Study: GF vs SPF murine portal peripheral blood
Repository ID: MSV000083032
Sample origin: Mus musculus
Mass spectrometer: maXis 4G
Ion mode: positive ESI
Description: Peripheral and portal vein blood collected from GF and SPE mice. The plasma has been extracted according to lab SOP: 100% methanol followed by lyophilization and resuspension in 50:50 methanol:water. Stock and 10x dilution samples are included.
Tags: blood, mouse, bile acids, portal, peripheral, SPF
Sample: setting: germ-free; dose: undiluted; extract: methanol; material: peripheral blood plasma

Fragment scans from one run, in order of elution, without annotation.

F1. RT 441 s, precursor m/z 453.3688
strong (>30%): 210.1874 211.1924 227.2115 435.3596 453.3642
medium (5-30%): 123.0440 149.1287 174.9415 181.1661 193.0482 213.1952 220.1618 228.2019 244.2001 307.9793 313.1549 335.0021 451.0081

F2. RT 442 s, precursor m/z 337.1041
strong (>30%): 337.1034
medium (5-30%): 84.9602 86.0987 115.9570 172.9983 191.0374 207.0950 209.0750 211.0998 212.1437 253.0120 253.1648 272.8755 277.1823 295.0845 308.8932 310.8872 335.1789

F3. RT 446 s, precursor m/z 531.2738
strong (>30%): 119.0863
medium (5-30%): 120.0897 133.0655 263.1280 531.2739

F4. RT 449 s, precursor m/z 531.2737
strong (>30%): 119.0860
medium (5-30%): 118.0881 120.0891 133.0649 135.0835 263.1282 531.2753
weak (<5%): 411.1797

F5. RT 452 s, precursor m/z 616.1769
strong (>30%): 498.1457 499.1528 557.1564 614.1598 616.1714
medium (5-30%): 125.0978 210.1861 274.9353 295.1025 311.9437 437.2029 445.0612 469.2701 482.1178 497.1495 513.1291 521.0307 528.1533

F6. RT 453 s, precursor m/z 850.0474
strong (>30%): 437.1938 808.0059
medium (5-30%): 135.0863 227.9219 438.1982 809.0029
weak (<5%): 299.9262 850.0515

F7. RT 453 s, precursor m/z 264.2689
strong (>30%): 264.2691
medium (5-30%): 95.0498 96.0887 129.9893 133.1002 136.9314 150.9668 169.1024 177.0461 177.9567 195.9976 203.0999 207.1365 220.9904 221.1985 236.9503 237.0776 242.8646

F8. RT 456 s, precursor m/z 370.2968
strong (>30%): 129.0538 370.3015
medium (5-30%): 85.0335 104.1052 111.0440 118.9249 144.1031 169.0858 193.0866 241.0189 278.0090 288.9982 293.1877 309.0715 318.0843 329.2857 351.2627 355.0597

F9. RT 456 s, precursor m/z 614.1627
strong (>30%): 104.1076 227.0678 233.0686 289.9923 318.0502 415.2562 437.1953 484.1378 498.1506 499.1527 514.1588 532.9688 556.1735 557.1627 572.1632 573.1537 575.0848 582.0013

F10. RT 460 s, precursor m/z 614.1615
strong (>30%): 498.1443 526.1410 557.1655 572.1468 614.1563
medium (5-30%): 149.1332 279.2320 342.1849 351.2741 400.2329 438.1941 468.1071 498.0591 525.1413 527.1524 573.1615 586.1770 612.3093

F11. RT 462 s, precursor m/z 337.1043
strong (>30%): 337.1053
medium (5-30%): 125.0159 126.0031 133.0655 143.0218 149.0111 159.1146 178.1488 203.0259 210.0541 210.8905 226.9571 235.0443 261.7523 274.8721 278.1115 312.0276 335.2216

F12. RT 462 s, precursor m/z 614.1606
strong (>30%): 130.0271 145.1042 162.9963 243.1306 381.2010 437.2094 438.1882 485.1368 499.1540 526.4946 557.1534 557.1981 558.1686 569.3309 572.0513 573.1489 578.9780 614.1568

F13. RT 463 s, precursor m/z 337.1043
strong (>30%): 337.1024
medium (5-30%): 95.0893 136.9208 158.0415 172.9494 179.0691 197.8893 203.1425 233.1623 238.9978 243.0194 246.9975 248.9853 258.9906 262.8463 290.8933 298.1395 315.1676

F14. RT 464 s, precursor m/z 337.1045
strong (>30%): 337.1014
medium (5-30%): 115.0799 139.0058 140.0793 146.0680 184.0551 193.0026 198.0368 202.0911 228.9287 241.9681 262.9774 267.1302 276.9013 325.6670 333.0867 335.1508 335.2135

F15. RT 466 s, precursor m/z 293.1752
strong (>30%): 173.0969 201.0924
medium (5-30%): 131.0863 145.1016 174.1017 202.0940

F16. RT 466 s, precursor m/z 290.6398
strong (>30%): 145.1011 173.0972 201.0929
medium (5-30%): 104.1073 117.0702 131.0850 136.9324 162.9470 184.0739 217.0910 240.1012 282.1416
weak (<5%): 93.0721 112.9911

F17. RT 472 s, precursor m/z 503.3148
strong (>30%): 373.2518
medium (5-30%): 111.0537 139.0788 184.0739 201.1564 207.1747 261.0791 278.2087 302.2265 341.1036 374.2517 375.2753 379.1361 407.1014 463.1490 485.3068 486.3008 487.3075

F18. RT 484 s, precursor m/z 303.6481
strong (>30%): 91.0565 102.9694 111.0069 136.9335 149.0952 166.0588 173.9481 178.9381 182.9938 183.0492 184.0764 193.0250 203.0615 210.0106 240.1012 259.2619 284.3040
medium (5-30%): 301.1414

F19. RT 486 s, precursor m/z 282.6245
strong (>30%): 243.1370
medium (5-30%): 97.0650 118.9227 136.9303 138.9371 149.1331 151.0380 162.9484 172.9513 178.9728 180.9618 210.9686 221.1550 224.9670 239.2411 244.1339 244.7426 280.1478

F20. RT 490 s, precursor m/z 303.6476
strong (>30%): 86.0954 118.9210 124.9992 131.0003 132.0873 136.9288 139.0045 162.9540 180.9561 184.0742 192.9548 210.9740 212.0957 240.0954 243.1362 254.9941 295.1516 302.1134

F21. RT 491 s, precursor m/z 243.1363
strong (>30%): 243.1338
medium (5-30%): 97.0648 109.1027 112.9563 113.0782 139.0094 151.1508 159.9642 188.0637 198.0487 200.9844 210.1321 225.1175 238.9193
weak (<5%): 98.0703 169.1243

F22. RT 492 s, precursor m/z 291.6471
strong (>30%): 91.0533 97.1033 104.1056 122.0139 136.9335 147.0606 163.1143 164.0018 169.0759 178.9479 184.0680 192.9597 213.0771 232.9794 235.1074 236.9814 256.9845 275.2036

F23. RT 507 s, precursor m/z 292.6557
strong (>30%): 89.0579 104.1115 105.0666 112.9188 115.9575 136.9340 137.0767 162.9456 184.0750 198.9445 198.9669 209.0271 210.0865 228.1816 244.0248 254.1790 273.0930 280.9879

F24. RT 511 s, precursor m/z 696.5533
strong (>30%): 184.0760 210.1848 453.3743
medium (5-30%): 123.0409 175.0954 203.0296 311.1933 319.9332 398.1773 398.8646 435.3664 443.2877 456.0923 546.2447 604.9211 631.1379 638.0261 668.0115

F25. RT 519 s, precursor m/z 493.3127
strong (>30%): 493.3136
medium (5-30%): 184.0729
weak (<5%): 104.1046 125.0015 155.0695 156.0795 156.9837 165.0510 210.9695 229.0427 258.1132 279.0066 285.0035 352.0289 365.1127 446.2930 453.3683 479.1935

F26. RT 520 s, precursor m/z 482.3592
strong (>30%): 104.1091 184.0717 480.3502
medium (5-30%): 124.1207 181.0845 191.0350 195.0304 198.0470 209.0758 253.1506 269.0788 289.1543 313.2768 322.2538 340.3024 379.0088 403.9122 438.1969

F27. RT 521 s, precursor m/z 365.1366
strong (>30%): 365.1363
medium (5-30%): 95.0859 137.0607 159.0778 169.0895 176.9971 179.0676 181.0858 214.0924 236.9927 270.1471 289.2126 310.1269 311.1521 345.6512 353.1396 359.2342 363.3085

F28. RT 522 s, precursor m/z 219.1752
strong (>30%): 219.1745
medium (5-30%): 88.9538 107.9481 113.0640 131.0835 149.0128 153.9346 165.0943 166.9859 177.0099 177.1291 183.0355 183.1766 185.9906 186.9330 195.0214 201.1674 203.0106

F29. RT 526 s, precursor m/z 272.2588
strong (>30%): 272.2585
medium (5-30%): 104.1089 112.9986 118.9219 129.0865 157.0012 174.9952 175.1298 176.1578 184.0754 201.1239 212.1239 213.1507 244.2629 246.0499 254.2526
weak (<5%): 99.0426 140.9212

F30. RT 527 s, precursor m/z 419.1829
strong (>30%): 419.1827
medium (5-30%): 104.1082 118.9230 131.0670 154.8910 163.0058 192.0962 253.1390 261.0558 262.1587 263.2426 283.9550 308.1098 331.1927 333.1704 365.6685 392.2929 397.1941

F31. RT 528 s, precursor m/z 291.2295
strong (>30%): 291.2313
medium (5-30%): 80.9513 111.0816 112.9925 153.0080 158.9722 191.9138 214.8729 220.8801 224.9560 241.9058 251.0022 251.9642 255.2323 256.9977 257.0280 261.9923 267.9983

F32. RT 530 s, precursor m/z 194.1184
strong (>30%): 107.9597 135.0441
medium (5-30%): 83.0854 100.9723 114.9514 126.0900 133.0880 135.1193 136.0487 146.9922 151.9486 151.9809 152.9747 165.0059 166.9630 167.0674 172.1153 188.9250

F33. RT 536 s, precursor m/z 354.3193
strong (>30%): 95.0159 131.0889 295.2898 331.3055 332.3027
medium (5-30%): 97.1088 123.0827 137.0312 137.0570 147.0783 170.0286 194.1335 226.8721 251.0550 286.9315 295.1737 333.3037 354.3191

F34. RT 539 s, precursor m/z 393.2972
strong (>30%): 113.0673 119.0864 126.0216 149.0213 166.9966 167.1015 168.0586 181.0801 191.1475 226.0620 227.1458 239.1217 261.9733 265.1684 272.9980 302.0607 316.9192 373.1450

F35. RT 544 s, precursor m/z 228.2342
strong (>30%): 228.2312
medium (5-30%): 88.0792 115.9621 128.9862 137.1360 156.9796 159.0048 164.9357 180.9391 186.9595 193.1618 201.0034 203.0975 204.9644 206.8968 209.1158

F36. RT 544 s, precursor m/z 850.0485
strong (>30%): 807.9952
medium (5-30%): 197.9973 232.9305 261.0375 291.1649 297.9304 319.9356 404.8947 451.9508 471.9621 809.0015 810.0067 850.0367
weak (<5%): 337.9495 339.2904 430.9615 631.1346 675.9654

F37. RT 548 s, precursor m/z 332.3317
strong (>30%): 332.3329
medium (5-30%): 91.0554 97.1009 175.1006 184.0708 203.0230 240.0982 240.2702 252.9608 253.9809 257.9999 267.2726 268.2831 291.1721 313.2254 316.0242 330.0338 330.3275

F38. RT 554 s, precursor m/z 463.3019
strong (>30%): 463.3037
medium (5-30%): 93.0683 165.0881 291.1648 293.1711 329.6686 359.6747 372.7177 387.1828 405.1737 456.2266 461.7970
weak (<5%): 263.9258 275.0840 344.1871 375.2196 386.1711 406.1448

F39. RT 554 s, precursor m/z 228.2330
strong (>30%): 228.2332
medium (5-30%): 85.0999 97.0655 122.0729 129.0375 191.1860 203.0052 209.1900
weak (<5%): 141.9576 142.9930 148.0884 149.1485 150.9706 167.1749 184.1243 186.9550 200.9685 210.1935

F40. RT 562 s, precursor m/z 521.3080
strong (>30%): 184.0744 521.3088
medium (5-30%): 104.1074 125.0022 341.3112
weak (<5%): 139.0368 155.0339 185.0768 271.1566 498.4820 506.3622

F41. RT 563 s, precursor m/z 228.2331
strong (>30%): 228.2314
medium (5-30%): 85.0645 85.1020 86.1055 113.0999 125.0747 125.1334 130.9686 134.9641 145.9551 151.0947 158.1229 159.1176 185.9474 186.9314 191.1614 191.1777 204.1584

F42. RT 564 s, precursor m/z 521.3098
strong (>30%): 184.0742 521.3074
medium (5-30%): 104.1069 124.9978
weak (<5%): 121.0957 185.0787 239.1514 506.3666 519.7241

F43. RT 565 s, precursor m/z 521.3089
strong (>30%): 104.1072 184.0735 521.3084
medium (5-30%): 89.0622 116.0817 125.0014 229.1308 248.8848 496.3752 507.4954 516.9995 518.3856 518.5772
weak (<5%): 86.1002 133.0865 166.0678 243.0941 506.3405

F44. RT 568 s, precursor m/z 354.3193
strong (>30%): 331.3041
medium (5-30%): 75.0266 77.0060 97.1029 99.0615 101.0435 109.0461 127.0903 128.1062 131.0923 181.0833 269.1027 313.1717 313.2901 314.2947 318.9574 332.3148 349.3080

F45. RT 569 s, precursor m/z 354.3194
strong (>30%): 99.0634 131.0894 313.2946 331.3020 354.3178
medium (5-30%): 77.0258 101.0441 103.0413 111.1189 113.0788 145.1102 230.1429 261.1529 294.9550 314.9603 332.3025 348.8270 349.3130

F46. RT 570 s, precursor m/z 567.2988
strong (>30%): 565.3367
medium (5-30%): 89.0640 133.0865 149.1257 153.0559 210.1967 263.1580 281.1350 328.1249 333.1647 334.9800 348.8785 407.2174 421.2387 465.2233 479.2695 494.2819 559.8332

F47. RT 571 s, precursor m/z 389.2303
strong (>30%): 389.2344
medium (5-30%): 81.0686 149.0215 167.0302 190.9289 261.1384 271.1082 275.1490 282.8441 306.9597 309.1763 311.0485 350.2783 352.1285 387.1948 387.2278
weak (<5%): 345.0899 346.9702

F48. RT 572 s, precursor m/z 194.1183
strong (>30%): 194.1164
medium (5-30%): 97.9940 107.9585 109.9581 125.9668 135.0438 143.9970 149.1335 150.9935 151.9488 153.9750 156.9770 158.0215 160.0614 169.9591 178.1362

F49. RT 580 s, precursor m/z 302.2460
strong (>30%): 302.2420
medium (5-30%): 83.0498 115.0569 125.0040 127.0685 130.1652 184.0138 187.0062 195.1200 197.0073 244.0602 251.0459 258.0850 277.8936 284.3105 293.9358 298.8510 300.2965

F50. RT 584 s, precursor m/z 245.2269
strong (>30%): 245.2244
medium (5-30%): 105.0703 107.0870 116.0017 119.0912 124.0883 133.1025 149.1334 161.1349 164.1532 166.1123 173.0841 175.1473 189.1643 198.1882 203.1369 204.1824 205.1261

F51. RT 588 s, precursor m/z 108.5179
strong (>30%): 96.0094
medium (5-30%): 78.0004 85.0073 86.0091 87.0065 95.0093 98.0106 99.9513

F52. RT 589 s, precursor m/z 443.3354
strong (>30%): 443.3299
medium (5-30%): 115.0761 123.0453 180.9605 182.9503 193.0423 269.2543 277.1262 300.2797 335.1650 342.2031 351.1293 351.1647 353.2070 411.2033 421.8121 431.3647 441.3332

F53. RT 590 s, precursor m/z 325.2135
strong (>30%): 325.2120
medium (5-30%): 97.0992 99.0295 124.0425 128.9878 130.8952 162.1316 179.1049 189.1544 237.0828 248.0126 253.1148 255.1604 261.8485 291.1710 307.2652 308.2704 323.2702

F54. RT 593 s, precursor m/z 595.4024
strong (>30%): 317.1801 335.1892
medium (5-30%): 318.1834 336.1944 574.5128 575.5051 592.5197 593.5305
weak (<5%): 121.0636

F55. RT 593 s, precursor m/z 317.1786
strong (>30%): 317.1778
medium (5-30%): 81.0682 137.1350 189.0439 285.2200
weak (<5%): 97.1039 112.9872 119.0159 124.0549 148.1235 153.0889 157.0205 223.0665 245.0846 267.2170 279.2341 303.1811 315.1921

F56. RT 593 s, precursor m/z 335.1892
strong (>30%): 333.1546
medium (5-30%): 115.0767 139.0050 143.0048 150.9823 152.9963 167.0035 174.9908 179.9583 189.0059 215.0533 225.0484 227.0577 229.0367 263.0589 279.0860 281.1077 332.1484

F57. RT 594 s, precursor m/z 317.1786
strong (>30%): 317.1811
medium (5-30%): 109.0636 109.1112 115.0734 146.9988 195.1356 201.0453 203.0650 245.2329 257.1150 278.2653 279.2276 279.3351 285.1698 301.1638 315.1033
weak (<5%): 275.1286 280.2974

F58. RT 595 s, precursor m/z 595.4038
strong (>30%): 317.1773 318.1837 335.1918 336.1869
medium (5-30%): 146.8670 155.0143 193.1312 195.0693 225.0390 249.0871 277.0992 314.1244 337.1638 345.2009 530.3755 592.5237 593.2568 593.2843

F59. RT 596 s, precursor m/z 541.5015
strong (>30%): 335.1854 541.5039
medium (5-30%): 113.0818 125.0251 175.1443 194.1175 269.0846 289.2210 305.9272 317.1769 345.7484 416.8178 425.8276 435.2796 454.9341 468.0812 498.9900 539.2823

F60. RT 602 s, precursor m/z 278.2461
strong (>30%): 278.2459
medium (5-30%): 81.0720 85.0667 95.0892 109.1002 114.0923 133.1062 136.1208 139.0471 142.9504 149.0228 195.1398 211.0734 232.1516 245.2324 256.9586 261.1931 263.2321

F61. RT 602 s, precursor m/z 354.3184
strong (>30%): 77.0061 89.0438 99.0612 131.0932 313.2919 331.3024 332.3010 354.3237
medium (5-30%): 75.0298 79.0222 95.0125 95.0863 113.0781 117.0717 147.0860 256.2647 314.3004 333.3054

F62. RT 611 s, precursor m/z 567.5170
strong (>30%): 565.3330 567.5149
medium (5-30%): 123.0453 135.0784 157.0891 187.1331 263.1145 323.1404 331.2167 356.2319 379.1826 419.2381 421.3118 486.2063 507.3513 549.5074 557.3370 564.2703

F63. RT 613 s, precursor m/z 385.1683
strong (>30%): 383.1659
medium (5-30%): 123.0422 142.9990 155.0010 166.9958 189.0062 191.0012 202.9969 204.9912 205.0537 206.9959 211.0271 215.0251 229.0550 233.0753 271.0961 275.0588 385.1711

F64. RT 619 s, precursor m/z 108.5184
strong (>30%): 87.0058
medium (5-30%): 80.9345 86.0085 88.0078 96.0105 98.0143 106.0194

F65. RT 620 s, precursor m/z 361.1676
strong (>30%): 142.9808 185.0088 211.0233 359.1670 361.1660
medium (5-30%): 143.0024 155.0009 165.0157 168.9894 187.0060 189.0400 225.0305 229.0350 241.0365 252.0625 263.0548 265.0655 279.0982

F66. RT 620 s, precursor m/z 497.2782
strong (>30%): 497.2796
medium (5-30%): 123.0428 177.0383 181.0858 184.0718 191.0670 195.0823 201.1291 217.1510 222.0843 231.1419 278.1078 281.9670 314.1075 339.2182 343.2071 441.2227 484.3149

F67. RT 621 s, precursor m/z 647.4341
strong (>30%): 343.1936 361.2058
medium (5-30%): 88.0847 126.0293 155.0208 184.0731 264.2694 344.1969 345.1978 365.0911 367.1999 455.2233 469.2061 474.3105 545.3670 644.5876 645.0794 647.4332

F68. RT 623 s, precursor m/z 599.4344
strong (>30%): 319.1951 337.2048
medium (5-30%): 320.1972 338.2088 355.2143

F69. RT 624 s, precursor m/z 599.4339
strong (>30%): 319.1945 337.2054
medium (5-30%): 320.1984 338.2079 339.2107 355.2153 596.5629

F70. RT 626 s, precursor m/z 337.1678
strong (>30%): 86.0618 95.0860 156.9775 167.0037 170.0089 189.0205 193.0573 200.9979 321.3158 335.1696 335.2240 337.1665
medium (5-30%): 111.0829 124.9916 172.9934 225.0457 230.0607 308.9004

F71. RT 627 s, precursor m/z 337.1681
strong (>30%): 111.1149 335.1588 337.1655
medium (5-30%): 95.0867 167.0059 171.1714 172.9881 182.9921 207.0447 225.0395 226.0843 231.0906 251.2413 263.1572 303.3070 319.1956 321.3186 335.2232

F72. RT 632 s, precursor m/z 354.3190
strong (>30%): 313.2973 331.3043 354.3183
medium (5-30%): 75.0256 77.0065 99.0631 103.0383 113.0783 117.0759 129.0767 131.0893 133.9985 145.1053 209.0827 295.2798 332.3061 333.2909 349.3209

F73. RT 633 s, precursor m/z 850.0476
strong (>30%): 184.0758 807.9967
medium (5-30%): 86.0928 188.0156 246.9246 299.9232 359.9463 421.2110 529.2605 660.0364 675.9748 809.0052 845.5436 846.5617 846.6556 850.0415
weak (<5%): 212.9143 707.8951

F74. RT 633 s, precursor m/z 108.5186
strong (>30%): 86.0068 87.0046 96.0114 98.0153
medium (5-30%): 99.9475
